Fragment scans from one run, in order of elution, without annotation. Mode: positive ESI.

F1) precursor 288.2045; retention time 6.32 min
    peak_mz  norm. int.
   286.1826         100
   273.2131          10
   272.2026          14
   269.1719           8
   232.1638           8
   230.1454           8
   202.0867           8
   201.0732          12
   200.0712          12
   198.0972           8
   189.0682          12
   188.0698          43
   187.0595          20
   186.0560          53
   176.0697          29
   175.0642          73
   172.0807          11
   159.0663          14
   158.0602          10
   148.0702          13
   146.0524          27
   110.0704           9

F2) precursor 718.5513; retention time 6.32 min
    peak_mz  norm. int.
   675.4667           7
   579.5367           9
   578.5194          51
   577.5165         100
   576.5084          13
   575.4988          33
   441.7046           6
   350.7211           7
   339.3015           9
   308.2849           7
   282.2919           6
   266.2592          11
   265.2591           9
   239.2449          10
   137.1345           8
   123.1213           6
   120.9666           6
   109.1006          15
    98.9832           7
    97.0963           7
    95.0844          21
    81.0685          10

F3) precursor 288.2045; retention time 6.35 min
    peak_mz  norm. int.
   288.2009         100
   286.1808          62
   272.2059          12
   214.0840           5
   202.0864           7
   201.0728           4
   200.0703           9
   189.0595           5
   188.0718           8
   187.0629           5
   186.0558          69
   176.0713           9
   175.0628          54
   174.0471          11
   172.0766           4
   163.1324           5
   162.0547           8
   159.0712           5
   156.0868           5
   147.0673          13
   146.0627           9
   104.0496           4

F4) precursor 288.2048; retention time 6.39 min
    peak_mz  norm. int.
   286.1810          97
   272.2029          18
   230.1552          20
   214.0846          16
   213.0227          15
   202.0853          27
   188.0730          53
   187.0588          19
   186.0531         100
   175.0626          91
   174.0537          18
   163.0595          10
   159.0716           9
   155.0616          12
   147.0632          38
   146.0606          17
   133.0527          10
   132.0434           9
   130.0627          12
   128.0497           9
   118.0680          10
    97.0398          12

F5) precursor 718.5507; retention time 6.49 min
    peak_mz  norm. int.
   580.5486           7
   579.5277          19
   578.5223          30
   577.5209         100
   575.4968          32
   430.1934           6
   313.2652           7
   308.3000          14
   283.3001           7
   282.2808          11
   265.2505          10
   247.2418           8
   239.2398          12
   219.2070           8
   209.1887           6
   149.1349           8
   124.0213           5
   123.1214           5
   107.0885           5
    97.1026           5
    95.0880          15
    94.0742           7

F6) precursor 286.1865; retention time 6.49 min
    peak_mz  norm. int.
   260.2025           5
   212.1120           7
   206.9912           5
   201.0734           5
   200.0714           6
   199.2338           7
   198.0839          10
   189.0797           7
   188.0718          29
   187.0576          12
   186.0543          74
   175.0648         100
   174.0560          13
   172.1690           5
   172.0771           7
   164.0541           7
   162.0531          11
   159.0675           8
   158.1405           6
   147.0690           6
   146.0607           7
   111.1161           7

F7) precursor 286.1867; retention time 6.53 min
    peak_mz  norm. int.
   284.2897           8
   252.1332           5
   202.0927           8
   201.0825           6
   198.0839           6
   189.0744           9
   188.0740          22
   187.0580          10
   186.0553         100
   183.0666           7
   176.0547           7
   175.0637          52
   174.0514           6
   172.0624           5
   162.0519          14
   161.0474           7
   160.0782           7
   159.0760           7
   146.0576           7
   130.1209           7
   130.0700           6
    83.0896           6

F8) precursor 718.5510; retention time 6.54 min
    peak_mz  norm. int.
   579.5316           9
   578.5206          25
   577.5195         100
   576.4913           6
   575.4993          29
   462.2882           4
   406.3234           5
   339.2920           8
   313.2691           5
   308.3033          13
   282.2870          11
   265.2537          14
   239.2455           8
   237.2194           4
   223.1886           5
   221.0511           4
   165.1676           8
   149.1391           5
   137.1376           5
   121.1000           6
   109.1030           8
    85.1002           7

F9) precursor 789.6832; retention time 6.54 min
    peak_mz  norm. int.
   408.3473           3
   407.3337          18
   406.3293         100
   361.3304           3
   360.3265          29

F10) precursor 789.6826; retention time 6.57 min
    peak_mz  norm. int.
   747.4799           3
   448.9686           3
   409.1786           4
   407.3403          11
   406.3259         100
   361.3297           3
   360.3284          15
   351.1275           6
   331.7315           4
   290.2436           4
   289.2021           5
   288.1949           3
   284.1729           4
   277.1467           3
   265.0677           3
   258.1604           6
   257.0147           4
   254.1513           4
   164.0133           4
   130.1573           4
   127.9344           3
   122.0981           3

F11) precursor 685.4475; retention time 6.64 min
    peak_mz  norm. int.
   685.4446         100
   683.2924           8
   607.3844           9
   498.3364           8
   301.0052           8
   270.1456          11

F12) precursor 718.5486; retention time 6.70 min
    peak_mz  norm. int.
   579.5284           9
   578.5210          31
   577.5187         100
   575.5037          44
   564.2719           3
   339.2839           7
   313.2797           9
   308.2914           9
   282.2874           5
   280.2658           4
   279.6886           4
   265.2585           6
   247.2474           4
   239.2383          16
   237.2236           6
   167.1381           3
   149.1304           4
   139.1198           5
   135.1194           5
   123.1184           4
    93.0692           3
    83.0954           4

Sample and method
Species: Pseudomonas aeruginosa
Instrument: microTOF LC
Sample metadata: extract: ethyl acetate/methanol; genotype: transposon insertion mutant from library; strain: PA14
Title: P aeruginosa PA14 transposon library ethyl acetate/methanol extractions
